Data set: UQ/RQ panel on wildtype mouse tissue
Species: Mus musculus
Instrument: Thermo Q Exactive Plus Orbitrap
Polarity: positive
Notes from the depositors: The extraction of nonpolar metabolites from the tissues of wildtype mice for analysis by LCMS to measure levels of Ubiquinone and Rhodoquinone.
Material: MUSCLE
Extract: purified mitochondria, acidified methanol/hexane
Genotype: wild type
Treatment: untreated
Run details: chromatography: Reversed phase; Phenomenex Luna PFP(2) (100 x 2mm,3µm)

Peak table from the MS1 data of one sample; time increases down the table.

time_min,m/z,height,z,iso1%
5.16,934.820,1.4e4,-,-
5.16,833.589,1.2e4,-,-
5.17,936.727,2.9e4,-,-
5.17,687.559,2.7e4,-,-
5.17,711.637,2.0e4,-,-
5.17,848.781,2.0e4,1,42
5.17,682.616,1.9e4,-,-
5.17,703.529,1.9e4,-,-
5.17,712.641,1.6e4,-,-
5.17,966.809,1.4e4,-,-
5.17,645.330,1.3e4,-,-
5.17,831.715,1.3e4,-,-
5.18,853.739,4.5e4,1,80
5.18,778.699,4.3e4,-,-
5.18,827.711,3.8e4,-,-
5.18,804.731,3.2e4,1,51
5.18,676.669,2.3e4,-,-
5.18,619.611,2.3e4,-,-
5.18,695.549,1.8e4,-,-
5.18,908.234,1.7e4,-,-
5.18,956.764,1.7e4,-,-
5.18,694.655,1.6e4,-,-
5.18,601.475,1.4e4,-,-
5.18,689.532,1.4e4,-,-
5.18,602.584,1.3e4,-,-
5.19,914.780,4.8e4,-,-
5.19,825.660,4.3e4,-,-
5.19,826.674,3.3e4,-,-
5.19,834.731,3.2e4,1,51
5.19,659.609,3.1e4,1,56
5.19,992.768,2.7e4,1,68
5.19,864.763,2.4e4,-,-
5.19,699.629,2.3e4,-,-
5.19,677.659,1.6e4,-,-
5.19,753.681,1.3e4,-,-
5.20,824.648,4.0e4,-,-
5.20,860.745,3.6e4,1,56
5.20,865.684,3.5e4,-,-
5.20,982.758,1.4e4,1,83
5.20,673.635,1.2e4,-,-
5.21,713.654,3.4e4,-,-
5.21,683.644,2.0e4,-,-
5.21,874.792,1.9e4,-,-
5.21,697.664,1.7e4,-,-
5.22,923.754,3.7e4,-,-
5.22,839.682,3.6e4,-,-
5.22,898.758,3.0e4,-,-
5.22,829.717,2.2e4,-,-
5.22,653.589,2.0e4,-,-
5.22,845.708,1.7e4,-,-
5.22,971.260,1.6e4,-,-
5.23,996.775,5.0e4,1,58
5.23,907.775,4.4e4,-,-
5.23,891.698,4.0e4,-,-
5.23,871.733,3.7e4,1,76
5.23,933.823,3.2e4,1,86
5.23,784.679,2.3e4,-,-
5.23,785.674,2.3e4,-,-
5.23,876.784,2.3e4,-,-
5.23,788.597,2.0e4,-,-
5.23,748.545,1.9e4,-,-
5.23,691.655,1.6e4,-,-
5.23,662.636,1.4e4,-,-
5.23,992.706,1.3e4,-,-
5.24,949.694,5.2e4,-,-
5.24,916.734,4.3e4,-,-
5.24,887.751,3.8e4,-,-
5.24,928.733,3.6e4,-,-
5.24,927.708,3.4e4,-,-
5.24,899.747,2.9e4,-,-
5.24,632.631,2.8e4,-,-
5.24,750.729,2.8e4,-,-
5.24,808.719,2.6e4,-,-
5.24,789.603,2.5e4,-,-
5.24,708.662,2.4e4,-,-
5.24,748.703,2.4e4,-,-
5.24,739.672,2.0e4,-,-
5.24,820.741,1.8e4,-,-
5.24,805.618,1.8e4,-,-
5.24,740.672,1.6e4,-,-
5.24,833.604,1.6e4,-,-
5.24,677.654,1.2e4,-,-
5.25,880.769,5.2e4,1,75
5.25,812.698,4.8e4,1,67
5.25,696.657,3.8e4,-,-
5.25,950.686,3.6e4,-,-
5.25,774.617,3.4e4,-,-
5.25,806.761,2.8e4,-,-
5.25,872.753,2.7e4,-,-
5.25,991.679,2.3e4,-,-
5.25,858.679,2.1e4,-,-
5.25,766.688,2.1e4,1,60
5.25,856.743,2.0e4,-,-
5.25,694.670,1.8e4,-,-
5.25,863.764,1.5e4,-,-
5.25,619.434,1.4e4,-,-
5.25,933.689,1.4e4,-,-
5.25,999.785,1.4e4,-,-
5.25,846.739,1.3e4,-,-
5.26,644.616,4.7e4,1,44
5.26,942.755,4.7e4,-,-
5.26,786.690,3.2e4,-,-
5.26,713.646,3.1e4,-,-
5.26,947.715,2.6e4,-,-
5.26,822.744,2.6e4,-,-
5.26,624.634,2.4e4,-,-
5.26,817.645,2.4e4,-,-
5.26,835.737,1.7e4,-,-
5.26,790.587,1.6e4,-,-
5.26,952.750,1.5e4,-,-
5.26,718.670,1.4e4,1,69
5.26,625.629,1.3e4,-,-
5.27,816.722,2.2e4,-,-
5.27,683.550,2.0e4,-,-
5.27,961.740,1.8e4,-,-
5.27,903.697,1.8e4,-,-
5.27,671.589,1.7e4,-,-
5.28,734.708,3.0e4,-,-
5.28,642.507,2.9e4,-,-
5.28,782.695,2.7e4,-,-
5.28,951.681,2.3e4,-,-
5.28,924.754,2.2e4,-,-
5.28,848.275,2.2e4,1,66
5.28,825.692,2.2e4,-,-
5.28,659.618,1.8e4,-,-
5.28,851.267,1.7e4,1,43
5.28,658.611,1.7e4,-,-
5.28,846.760,1.6e4,-,-
5.28,715.650,1.6e4,-,-
5.28,835.589,1.6e4,-,-
5.29,656.616,4.3e4,-,-
5.29,938.290,3.5e4,1,66
5.29,702.663,2.8e4,-,-
5.29,930.773,2.7e4,-,-
5.29,657.609,2.1e4,-,-
5.29,754.640,1.8e4,-,-
5.29,677.472,1.6e4,-,-
5.29,684.553,1.6e4,-,-
5.29,601.579,1.3e4,-,-
5.30,725.658,1.9e4,-,-
5.30,985.274,1.8e4,-,-
5.30,781.704,1.7e4,-,-
5.30,809.705,1.7e4,-,-
5.30,777.584,1.6e4,-,-
5.30,849.770,1.5e4,2,141
5.30,703.653,1.4e4,-,-
5.31,878.754,2.6e4,-,-
5.31,905.774,2.5e4,-,-
5.31,994.790,2.5e4,1,67
5.31,874.771,2.1e4,-,-
5.31,762.708,2.0e4,-,-
5.31,824.735,1.6e4,-,-
5.31,807.748,1.4e4,-,-
5.31,705.667,1.4e4,-,-
5.32,621.443,4.1e4,-,-
5.32,720.691,3.5e4,1,53
5.32,884.704,3.3e4,-,-
5.32,935.700,3.3e4,-,-
5.32,748.709,2.8e4,1,60
5.32,796.527,2.6e4,-,-
5.32,611.617,2.4e4,-,-
5.32,667.684,1.7e4,-,-
5.32,619.426,1.6e4,-,-
5.32,763.693,1.3e4,-,-
5.32,760.704,1.3e4,-,-
5.32,643.512,1.3e4,-,-
5.33,632.548,3.9e4,-,-
5.33,937.728,3.4e4,-,-
5.33,910.706,3.3e4,-,-
5.33,969.766,3.0e4,-,-
5.33,798.696,2.6e4,-,-
5.33,879.777,2.0e4,-,-
5.33,605.528,1.9e4,-,-
5.33,963.704,1.7e4,-,-
5.33,792.732,1.7e4,-,-
5.33,669.178,1.6e4,-,-
5.33,651.145,1.6e4,-,-
5.33,619.614,1.6e4,-,-
5.33,776.571,1.6e4,-,-
5.33,775.576,1.5e4,-,-
5.33,740.659,1.4e4,-,-
5.33,803.629,1.4e4,-,-
5.34,814.685,4.1e4,-,-
5.34,683.959,3.1e4,-,-
5.34,730.565,2.9e4,-,-
5.34,838.764,2.6e4,-,-
5.34,899.733,2.5e4,-,-
5.34,820.755,2.3e4,-,-
5.34,691.194,1.7e4,-,-
5.34,955.776,1.6e4,-,-
5.34,747.549,1.2e4,-,-
5.35,680.653,3.6e4,-,-
5.35,731.484,3.0e4,-,-
5.35,834.739,2.5e4,-,-
5.35,808.733,2.4e4,-,-
5.35,762.549,2.0e4,-,-
5.35,687.446,1.9e4,-,-
5.35,706.676,1.7e4,-,-
5.35,735.703,1.6e4,-,-
5.35,738.673,1.6e4,-,-
5.35,797.680,1.5e4,-,-
5.35,717.556,1.4e4,-,-
5.36,923.752,4.4e4,-,-
5.36,844.711,3.3e4,-,-
5.36,848.775,2.3e4,-,-
5.36,710.640,1.8e4,-,-
5.36,761.578,1.7e4,-,-
5.36,711.638,1.7e4,-,-
5.36,749.548,1.5e4,-,-
5.36,903.692,1.3e4,-,-
5.36,681.671,1.2e4,-,-
5.38,942.779,2.8e4,-,-
5.38,715.584,1.5e4,-,-
5.39,855.754,5.0e4,1,78
5.39,840.705,4.2e4,-,-
5.39,907.666,4.1e4,-,-
5.39,940.808,3.5e4,1,74
5.39,937.720,3.4e4,-,-
5.39,813.673,2.7e4,-,-
5.39,623.387,2.6e4,1,43
5.39,756.670,1.7e4,-,-
5.39,980.739,1.6e4,-,-
5.39,705.516,1.6e4,-,-
5.39,818.720,1.4e4,-,-
5.39,740.667,1.3e4,-,-
5.39,706.508,1.3e4,-,-
5.40,860.737,4.0e4,-,-
5.40,632.543,3.9e4,-,-
5.40,984.275,3.6e4,-,-
5.40,839.663,3.2e4,-,-
5.40,861.756,2.9e4,-,-
5.40,748.555,2.9e4,-,-
5.40,750.708,2.8e4,-,-
5.40,872.749,2.7e4,-,-
5.40,744.592,2.2e4,-,-
5.40,605.407,1.9e4,-,-
5.40,743.631,1.9e4,-,-
5.40,859.685,1.7e4,-,-
5.40,695.446,1.7e4,-,-
5.40,818.734,1.6e4,-,-
5.40,746.688,1.3e4,-,-
5.40,823.738,1.3e4,-,-
5.41,669.622,2.3e4,-,-
5.41,817.697,2.1e4,-,-
5.42,697.558,3.3e4,1,62
5.42,658.635,2.4e4,-,-
5.42,806.750,2.3e4,-,-
5.42,723.493,2.1e4,-,-
5.42,799.709,2.0e4,-,-
5.42,971.777,1.7e4,-,-
5.42,692.702,1.7e4,-,-
5.43,866.712,5.0e4,-,-
5.43,829.735,3.0e4,1,65
5.43,656.513,1.9e4,-,-
5.43,659.629,1.8e4,-,-
5.43,954.786,1.6e4,-,-
5.43,762.706,1.5e4,1,70
5.43,662.646,1.2e4,-,-
5.44,968.784,4.7e4,1,83
5.44,841.694,4.6e4,-,-
5.44,836.739,4.5e4,1,58
5.44,883.677,3.6e4,-,-
5.44,910.695,3.1e4,-,-
5.44,811.719,2.3e4,-,-
5.44,857.736,2.0e4,-,-
5.44,810.722,2.0e4,-,-
5.44,902.692,1.4e4,-,-
5.44,661.637,1.4e4,-,-
5.44,622.442,1.3e4,-,-
5.45,916.804,5.1e4,-,-
5.45,610.630,4.8e4,-,-
5.45,633.645,4.1e4,-,-
5.45,634.648,3.8e4,1,36
5.45,614.486,3.5e4,-,-
5.45,608.642,3.4e4,-,-
5.45,975.748,3.1e4,1,53
5.45,998.792,2.9e4,-,-
5.45,810.547,2.2e4,-,-
5.45,996.800,1.8e4,-,-
5.45,754.671,1.7e4,-,-
5.45,874.783,1.7e4,-,-
5.45,693.460,1.6e4,-,-
5.45,766.707,1.6e4,-,-
5.45,839.742,1.4e4,-,-
5.46,600.469,4.5e4,-,-
5.46,940.768,3.1e4,-,-
5.46,810.706,2.3e4,-,-
5.46,822.743,2.2e4,-,-
5.46,741.674,1.9e4,-,-
5.46,643.518,1.5e4,-,-
5.46,739.660,1.4e4,-,-
5.46,955.778,1.3e4,1,87
5.46,672.627,1.3e4,-,-
5.47,694.679,3.3e4,-,-
5.47,908.814,2.9e4,-,-
5.47,854.731,2.8e4,-,-
5.47,828.698,2.8e4,-,-
5.47,601.462,2.0e4,-,-
5.47,617.475,1.6e4,-,-
5.47,745.669,1.3e4,-,-
5.47,673.633,1.2e4,-,-
5.48,993.691,3.2e4,-,-
5.48,828.710,2.8e4,-,-
5.48,850.791,1.9e4,-,-
5.48,891.686,1.7e4,-,-
5.48,722.703,1.5e4,-,-
5.48,745.657,1.4e4,-,-
5.48,908.242,1.3e4,1,85
5.49,696.657,2.8e4,-,-
5.49,853.755,2.5e4,-,-
5.49,748.717,2.4e4,-,-
5.49,806.764,2.2e4,-,-
5.49,797.707,1.7e4,-,-
5.49,859.678,1.6e4,-,-
5.49,692.689,1.3e4,-,-
5.50,904.786,2.8e4,-,-
5.50,764.710,2.2e4,1,51
5.50,629.501,2.1e4,-,-
5.50,799.730,2.1e4,-,-
5.50,792.750,1.9e4,-,-
5.50,852.763,1.6e4,-,-
5.50,790.738,1.4e4,-,-
5.50,999.796,1.3e4,-,-
5.50,717.551,1.3e4,-,-
5.50,796.533,1.2e4,-,-
5.51,883.688,4.7e4,-,-
5.51,939.678,4.6e4,-,-
5.51,924.721,3.9e4,-,-
5.51,655.494,2.3e4,-,-
5.51,929.746,2.1e4,-,-
5.51,879.770,1.9e4,-,-
5.51,876.810,1.8e4,-,-
5.51,753.662,1.8e4,-,-
5.51,932.800,1.8e4,-,-
5.51,720.709,1.7e4,-,-
5.51,820.736,1.7e4,-,-
5.51,659.509,1.4e4,-,-
5.51,725.676,1.4e4,-,-
5.52,967.680,3.6e4,-,-
5.52,928.767,1.7e4,-,-
5.52,942.697,1.7e4,-,-
5.52,794.742,1.6e4,-,-
5.53,679.680,3.0e4,-,-
5.53,788.608,2.3e4,-,-
5.53,836.584,2.1e4,1,53
5.53,673.517,1.8e4,-,-
5.53,777.579,1.6e4,-,-
5.53,687.413,1.5e4,-,-
5.53,661.648,1.3e4,-,-
5.54,679.479,3.2e4,-,-
5.54,683.634,3.2e4,1,48
5.54,771.685,1.9e4,-,-
5.54,879.599,1.5e4,-,-
5.54,640.577,1.4e4,-,-
5.54,954.767,1.4e4,-,-
5.54,647.436,1.3e4,-,-
5.55,951.718,4.5e4,1,66
5.55,753.672,1.7e4,-,-
5.55,968.693,1.7e4,-,-
5.55,647.419,1.4e4,-,-
5.55,657.504,1.3e4,-,-
5.56,948.778,3.1e4,-,-
5.57,840.689,2.9e4,-,-
5.57,645.502,2.4e4,-,-
5.57,855.734,2.0e4,-,-
5.57,751.516,1.8e4,-,-
5.57,717.429,1.6e4,1,47
5.57,716.431,1.3e4,-,-
5.57,651.561,1.3e4,-,-
5.58,816.715,3.5e4,-,-
5.58,649.439,1.8e4,-,-
5.58,685.643,1.7e4,-,-
5.58,809.731,1.3e4,-,-
5.59,916.689,4.5e4,-,-
5.59,792.598,4.1e4,1,73
5.59,874.683,4.1e4,-,-
5.59,891.659,2.4e4,-,-
5.59,750.722,2.2e4,-,-
5.59,821.661,1.9e4,-,-
5.59,790.712,1.8e4,-,-
5.59,776.743,1.8e4,-,-
5.59,957.660,1.7e4,-,-
5.59,976.766,1.3e4,-,-
5.60,847.667,4.7e4,-,-
5.60,890.659,2.1e4,-,-
5.60,711.587,1.7e4,-,-
5.60,949.784,1.4e4,-,-
5.60,818.749,1.2e4,-,-
5.61,628.605,2.8e4,1,45
5.61,848.649,2.4e4,-,-
5.61,975.744,2.1e4,-,-
5.61,799.722,2.0e4,1,51
5.61,695.636,1.8e4,-,-
5.61,865.642,1.8e4,-,-
5.61,777.580,1.8e4,-,-
5.61,824.757,1.7e4,-,-
5.61,996.804,1.6e4,-,-
5.61,837.741,1.2e4,-,-
5.61,786.605,1.2e4,-,-
5.62,889.637,4.2e4,-,-
